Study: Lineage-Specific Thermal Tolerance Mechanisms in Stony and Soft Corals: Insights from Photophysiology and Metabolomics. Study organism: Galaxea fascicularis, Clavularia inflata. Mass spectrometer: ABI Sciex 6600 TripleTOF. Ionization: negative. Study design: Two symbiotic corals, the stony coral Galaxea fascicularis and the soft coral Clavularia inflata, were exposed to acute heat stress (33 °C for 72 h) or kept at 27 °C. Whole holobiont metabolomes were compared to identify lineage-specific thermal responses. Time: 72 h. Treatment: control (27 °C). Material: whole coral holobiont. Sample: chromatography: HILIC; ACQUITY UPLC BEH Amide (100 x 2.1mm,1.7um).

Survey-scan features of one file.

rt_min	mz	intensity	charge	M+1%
0.77	180.017	1.8e6	-	-
0.77	120.057	1.7e6	-	-
0.77	136.943	1.5e6	-	-
0.77	101.024	1.2e6	-	-
0.77	406.125	9.8e5	-	-
0.78	113.024	1.2e7	-	-
0.78	269.249	1.0e7	-	-
0.78	136.040	7.6e6	-	-
0.78	439.343	4.7e6	1	32
0.78	614.184	4.4e6	-	-
0.78	274.093	4.3e6	-	-
0.78	736.537	3.9e6	-	-
0.78	494.117	3.3e6	-	-
0.78	245.057	2.5e6	-	-
0.78	370.114	2.4e6	-	-
0.78	483.137	2.2e6	-	-
0.78	81.035	1.9e6	-	-
0.78	509.243	1.7e6	-	-
0.78	148.004	1.5e6	-	-
0.78	156.030	1.3e6	-	-
0.78	115.051	1.2e6	-	-
0.78	126.020	1.1e6	-	-
0.79	125.024	9.7e6	-	-
0.79	91.030	8.6e6	-	-
0.79	203.083	6.9e6	-	-
0.79	276.047	6.2e6	-	-
0.79	115.040	5.9e6	-	-
0.79	83.014	4.2e6	-	-
0.79	469.121	4.0e6	-	-
0.79	181.062	3.2e6	-	-
0.79	442.110	3.1e6	-	-
0.79	453.127	3.0e6	-	-
0.79	123.028	2.6e6	-	-
0.79	290.213	2.3e6	-	-
0.79	305.176	2.2e6	-	-
0.79	551.164	2.2e6	-	-
0.79	456.126	2.0e6	-	-
0.79	119.025	2.0e6	-	-
0.79	169.087	1.9e6	-	-
0.79	119.036	1.6e6	-	-
0.79	134.036	1.5e6	-	-
0.79	235.031	1.4e6	-	-
0.80	386.109	1.2e7	1	20
0.80	1069.556	1.2e7	1	70
0.80	150.922	1.2e7	-	-
0.80	148.924	1.2e7	-	-
0.80	411.312	1.1e7	-	-
0.80	161.046	4.5e6	-	-
0.80	805.549	4.3e6	-	-
0.80	589.216	4.1e6	-	-
0.80	307.192	3.7e6	-	-
0.80	606.206	3.5e6	-	-
0.80	309.207	3.4e6	-	-
0.80	361.202	3.0e6	-	-
0.80	260.052	2.7e6	-	-
0.80	337.239	2.3e6	-	-
0.80	112.999	2.1e6	-	-
0.80	93.021	2.1e6	-	-
0.80	265.119	2.0e6	-	-
0.80	414.229	1.8e6	-	-
0.80	290.115	1.6e6	-	-
0.80	181.038	1.5e6	-	-
0.80	544.386	1.5e6	-	-
0.80	345.171	1.2e6	-	-
0.80	136.999	1.1e6	-	-
0.81	103.015	1.4e7	-	-
0.81	128.968	9.3e6	-	-
0.81	371.259	7.9e6	1	28
0.81	171.030	4.0e6	-	-
0.81	230.013	2.8e6	-	-
0.81	415.180	1.9e6	-	-
0.81	260.077	1.8e6	-	-
0.81	359.222	1.3e6	-	-
0.81	99.045	1.2e6	-	-
0.83	464.168	1.5e7	1	26
0.83	112.004	1.2e7	-	-
0.83	80.917	1.2e7	-	-
0.83	78.919	1.1e7	-	-
0.83	445.309	8.6e6	1	31
0.83	135.031	5.9e6	-	-
0.83	109.004	5.7e6	-	-
0.83	100.999	4.8e6	-	-
0.83	310.068	4.6e6	-	-
0.83	836.494	3.9e6	1	81
0.83	326.063	3.8e6	-	-
0.83	179.071	2.3e6	-	-
0.83	795.505	2.1e6	-	-
0.83	175.051	1.9e6	-	-
0.83	115.030	1.8e6	-	-
0.84	810.480	7.9e6	1	50
0.84	295.301	5.2e6	-	-
0.84	767.475	5.1e6	-	-
0.84	205.160	3.8e6	-	-
0.84	86.008	3.4e6	-	-
0.84	233.042	2.2e6	-	-
0.84	387.254	1.8e6	-	-
0.84	441.116	1.6e6	-	-
0.84	548.300	1.5e6	-	-
0.85	345.243	8.0e6	-	-
0.85	122.000	6.4e6	-	-
